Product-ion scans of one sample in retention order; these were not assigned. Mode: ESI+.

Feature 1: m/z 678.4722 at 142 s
-----
184.0758(100)
621.2234(19)
-----

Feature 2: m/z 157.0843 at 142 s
-----
41.0438(9)
42.0382(19)
44.0516(19)
54.0383(9)
55.0575(9)
67.0313(9)
68.0186(9)
70.0301(9)
71.0428(9)
77.0427(9)
81.0491(9)
82.0364(9)
83.0385(9)
86.0086(19)
87.0189(19)
95.0632(28)
96.0523(19)
97.0478(9)
98.0499(28)
114.0285(73)
130.0418(19)
142.0231(100)
-----

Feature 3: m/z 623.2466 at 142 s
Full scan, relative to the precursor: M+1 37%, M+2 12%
-----
184.0701(1)
488.3769(1)
547.2220(1)
563.2347(1)
579.2482(1)
623.2390(100)
-----

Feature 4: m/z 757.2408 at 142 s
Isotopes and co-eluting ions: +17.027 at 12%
-----
125.0021(3)
141.0468(3)
181.1230(3)
184.0739(59)
185.0723(6)
196.0508(3)
197.0378(32)
273.1151(3)
277.1849(13)
279.2805(6)
351.2093(13)
369.2374(9)
378.2675(6)
561.1855(9)
591.4672(6)
611.1841(6)
616.4831(9)
714.4603(6)
732.5464(45)
739.2786(6)
739.5002(6)
757.2333(100)
-----

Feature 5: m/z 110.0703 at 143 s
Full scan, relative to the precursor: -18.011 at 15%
-----
41.0330(33)
42.0382(29)
53.0430(29)
55.0585(33)
56.0536(100)
64.9696(29)
66.0433(29)
67.0336(33)
78.0351(29)
80.0528(29)
82.0720(29)
83.0667(33)
93.0368(33)
95.0427(33)
-----

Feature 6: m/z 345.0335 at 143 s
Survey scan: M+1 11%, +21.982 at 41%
-----
43.0197(4)
69.0353(5)
97.0312(100)
102.9563(5)
104.9694(22)
108.9088(9)
114.0930(4)
115.0406(12)
136.9432(39)
138.9551(29)
146.9774(4)
218.9961(5)
252.9916(5)
-----

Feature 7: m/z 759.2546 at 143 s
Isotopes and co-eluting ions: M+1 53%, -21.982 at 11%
-----
85.0326(4)
184.0777(16)
185.0800(8)
197.0358(23)
281.0540(6)
282.0609(4)
341.0267(4)
355.0780(4)
356.0823(4)
370.2291(4)
429.0799(4)
430.0906(4)
464.3698(11)
503.1007(4)
504.1161(4)
561.2122(8)
563.2148(9)
585.2025(4)
586.2227(17)
741.2285(28)
757.2256(6)
759.2455(100)
-----

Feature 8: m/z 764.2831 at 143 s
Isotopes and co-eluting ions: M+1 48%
-----
184.0739(21)
185.0781(7)
186.0774(3)
197.0378(7)
453.1163(3)
462.1830(3)
493.4021(3)
535.2179(100)
536.2457(7)
563.2081(10)
579.1874(7)
581.2319(10)
583.2427(7)
623.5057(10)
638.2521(7)
663.2655(7)
691.2439(62)
720.2980(7)
741.2362(22)
746.2604(13)
759.2455(34)
759.5592(16)
-----

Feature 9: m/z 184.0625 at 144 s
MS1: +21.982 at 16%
-----
60.0825(16)
104.1102(100)
-----

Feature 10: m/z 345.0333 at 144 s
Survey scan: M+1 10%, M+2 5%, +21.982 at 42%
-----
55.0220(6)
69.0365(12)
97.0312(100)
102.9549(10)
104.9708(31)
108.9117(4)
115.0391(6)
120.9073(4)
136.9399(34)
138.9584(26)
146.9791(4)
252.9827(5)
-----

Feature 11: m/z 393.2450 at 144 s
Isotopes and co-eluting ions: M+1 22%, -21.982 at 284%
-----
79.0576(1)
81.0744(1)
157.0369(1)
159.0757(1)
167.0841(2)
177.0947(1)
219.1417(1)
223.1435(1)
249.1573(5)
251.9756(1)
270.1021(1)
271.1169(1)
289.1233(1)
311.0454(1)
331.0194(1)
367.0319(1)
367.3335(1)
375.0522(1)
375.1747(1)
393.2426(100)
-----

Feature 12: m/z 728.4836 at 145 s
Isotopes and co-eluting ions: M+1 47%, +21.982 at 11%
-----
86.0972(3)
125.0037(3)
184.0758(100)
185.0819(3)
186.0850(3)
259.2004(7)
392.2873(7)
509.4528(3)
546.2001(3)
618.2603(3)
650.1466(3)
650.4261(13)
669.1375(3)
669.4501(3)
693.2625(3)
710.2408(7)
710.4543(3)
728.4785(89)
-----

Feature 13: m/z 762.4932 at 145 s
-----
184.0758(74)
197.0358(3)
277.1802(7)
351.2145(5)
352.2106(9)
353.2267(5)
369.2238(3)
370.2398(3)
371.2274(5)
533.2073(3)
545.2383(5)
563.2113(3)
564.2122(7)
587.2335(3)
588.2385(14)
589.2205(16)
603.4960(5)
621.4720(5)
728.4520(13)
744.2500(41)
744.5069(7)
762.4858(100)
-----

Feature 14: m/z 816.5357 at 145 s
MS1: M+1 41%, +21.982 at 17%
-----
86.1011(2)
170.0396(2)
181.1268(2)
184.0758(20)
185.0742(2)
277.1802(2)
320.0087(2)
351.2540(2)
353.2109(2)
369.2211(2)
371.2463(2)
392.2733(2)
587.1893(4)
589.2307(8)
603.4891(4)
621.5106(4)
744.2538(22)
744.4992(6)
762.2491(13)
762.4781(33)
798.5073(6)
816.5246(100)
-----

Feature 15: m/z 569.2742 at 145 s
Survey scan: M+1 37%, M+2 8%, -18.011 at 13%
-----
509.2525(1)
551.2592(1)
552.2725(1)
569.2700(100)
-----

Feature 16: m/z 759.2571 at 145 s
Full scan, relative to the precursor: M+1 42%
-----
184.0756(13)
197.0356(8)
282.0487(3)
504.0967(3)
561.2083(4)
563.2142(3)
569.2632(100)
586.2187(15)
741.2316(31)
-----

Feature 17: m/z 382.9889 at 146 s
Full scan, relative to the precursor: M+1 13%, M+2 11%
-----
44.0544(17)
112.0518(20)
125.0853(20)
142.0515(17)
143.0161(20)
145.0669(17)
155.0164(20)
157.0456(80)
188.0337(20)
207.1006(20)
210.0555(17)
211.1526(17)
211.7943(17)
212.1032(17)
217.1179(17)
218.0486(17)
223.1223(17)
223.8302(17)
235.0447(20)
258.0409(100)
349.1342(20)
353.1736(20)
-----

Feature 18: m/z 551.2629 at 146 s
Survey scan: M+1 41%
-----
184.0699(3)
185.0798(2)
211.1098(2)
215.1718(2)
222.0865(2)
253.1053(2)
295.1564(2)
367.0208(2)
419.2252(2)
433.1321(3)
437.1510(3)
437.2773(2)
450.2070(5)
463.2404(2)
477.2208(2)
478.2251(2)
479.2429(2)
507.2662(3)
523.2466(3)
533.2620(3)
536.2386(3)
551.2625(100)
-----

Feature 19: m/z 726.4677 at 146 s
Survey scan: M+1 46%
-----
184.0756(79)
185.0722(4)
481.3617(4)
530.2775(4)
562.1775(4)
565.2236(4)
566.2664(4)
567.2767(4)
567.9865(4)
577.1898(4)
578.3721(4)
580.2458(4)
581.0314(4)
582.1531(4)
585.4398(4)
604.1931(4)
622.2355(100)
622.3932(13)
667.3533(4)
681.4835(4)
708.2941(9)
726.4615(83)
-----

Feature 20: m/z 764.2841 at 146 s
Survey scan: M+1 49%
-----
184.0718(8)
185.0836(2)
186.0810(2)
197.0494(2)
535.2336(43)
535.3441(4)
536.2158(4)
551.2592(4)
581.2211(4)
583.2148(4)
623.4769(4)
638.2372(6)
646.2535(4)
663.2684(4)
690.2681(4)
691.2616(40)
720.2595(8)
728.4969(4)
736.2816(4)
746.2634(17)
746.5629(8)
764.2789(100)
-----

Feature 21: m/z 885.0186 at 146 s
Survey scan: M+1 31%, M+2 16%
-----
184.0756(15)
466.9529(5)
540.9805(24)
641.2192(5)
649.4762(4)
650.4399(4)
651.7702(4)
652.1290(4)
656.2192(4)
664.2531(4)
664.4995(4)
664.7494(4)
671.1450(4)
677.1652(4)
678.1456(4)
679.3867(4)
714.3807(5)
772.4668(5)
788.9023(5)
790.3357(15)
790.5174(100)
882.2689(15)
-----

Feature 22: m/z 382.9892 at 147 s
-----
97.0297(20)
120.0619(20)
123.1269(40)
127.0401(20)
128.0272(20)
130.0385(20)
143.0278(20)
157.0420(100)
167.0820(40)
170.0669(20)
210.1390(17)
219.1082(17)
220.0056(17)
221.0135(20)
224.1393(17)
225.1629(17)
258.0408(80)
268.9713(20)
323.0927(40)
361.0364(40)
361.2420(20)
365.1574(20)
-----

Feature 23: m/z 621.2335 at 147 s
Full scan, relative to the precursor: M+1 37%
-----
184.0737(100)
421.3253(41)
529.2747(24)
577.2471(41)
-----

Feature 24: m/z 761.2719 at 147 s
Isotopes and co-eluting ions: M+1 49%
-----
184.0756(26)
185.0874(4)
197.0376(4)
199.0368(4)
277.1729(5)
351.2220(5)
369.2180(4)
512.2091(4)
544.2374(5)
563.2174(12)
586.2152(4)
587.2091(9)
588.2277(42)
589.2404(4)
590.2403(5)
591.4495(4)
602.4740(4)
620.4769(4)
732.5455(7)
743.2414(100)
743.5479(4)
-----

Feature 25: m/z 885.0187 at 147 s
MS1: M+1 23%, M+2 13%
-----
184.0889(7)
198.0409(7)
466.9437(7)
540.9869(34)
545.1984(7)
561.1816(7)
563.2307(14)
586.1982(7)
587.2296(7)
588.2379(34)
589.2233(7)
590.2266(7)
619.3573(7)
624.1437(7)
683.9948(7)
741.1358(7)
743.2529(100)
743.3563(7)
743.6667(7)
761.2632(75)
761.5618(44)
882.2604(20)
-----

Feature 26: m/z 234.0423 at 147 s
-----
45.0382(30)
55.0595(8)
65.0409(8)
67.0577(8)
69.0738(15)
74.0624(8)
81.0731(15)
83.0551(49)
89.0625(23)
91.0575(46)
101.0586(30)
109.0465(15)
111.0454(79)
113.0655(15)
119.0570(30)
137.0647(100)
140.0404(15)
155.0689(46)
161.0703(15)
173.0856(48)
199.1023(15)
217.1179(15)
-----

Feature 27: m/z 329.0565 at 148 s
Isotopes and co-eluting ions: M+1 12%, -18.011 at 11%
-----
69.0340(4)
70.0665(3)
97.0297(100)
98.9885(23)
100.1129(3)
104.9721(3)
194.9973(9)
237.0114(17)
329.0558(7)
-----

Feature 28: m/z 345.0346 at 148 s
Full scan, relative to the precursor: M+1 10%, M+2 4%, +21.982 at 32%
-----
97.0311(100)
136.9414(6)
-----

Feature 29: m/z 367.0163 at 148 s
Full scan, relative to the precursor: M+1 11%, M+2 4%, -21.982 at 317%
-----
69.0352(2)
97.0297(65)
136.9414(3)
138.9583(2)
367.0153(100)
-----

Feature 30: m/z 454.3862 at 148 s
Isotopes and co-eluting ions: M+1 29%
-----
60.0824(9)
85.0312(76)
144.1054(3)
293.2786(3)
395.3153(4)
436.3315(3)
454.3849(100)
-----

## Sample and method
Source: Haliotis discus hannai
Mass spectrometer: ABI Sciex 5600 TripleTOF
Study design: Juvenile Pacific abalone were acclimated at 10 °C or 30 °C for 62 days, then exposed to acute 31 °C heat stress. Hepatopancreas metabolomes were compared before and after heat exposure to study metabolic adaptation to heat.
Sample: acclimation: 30 °C for 62 days; material: hepatopancreas; treatment: 31 °C acute heat for 3 hours; method: positive ion mode, HILIC; chromatography: HILIC; Acquity UPLC BEH Amide (100 x 2.1mm, 1.7µm)
Project: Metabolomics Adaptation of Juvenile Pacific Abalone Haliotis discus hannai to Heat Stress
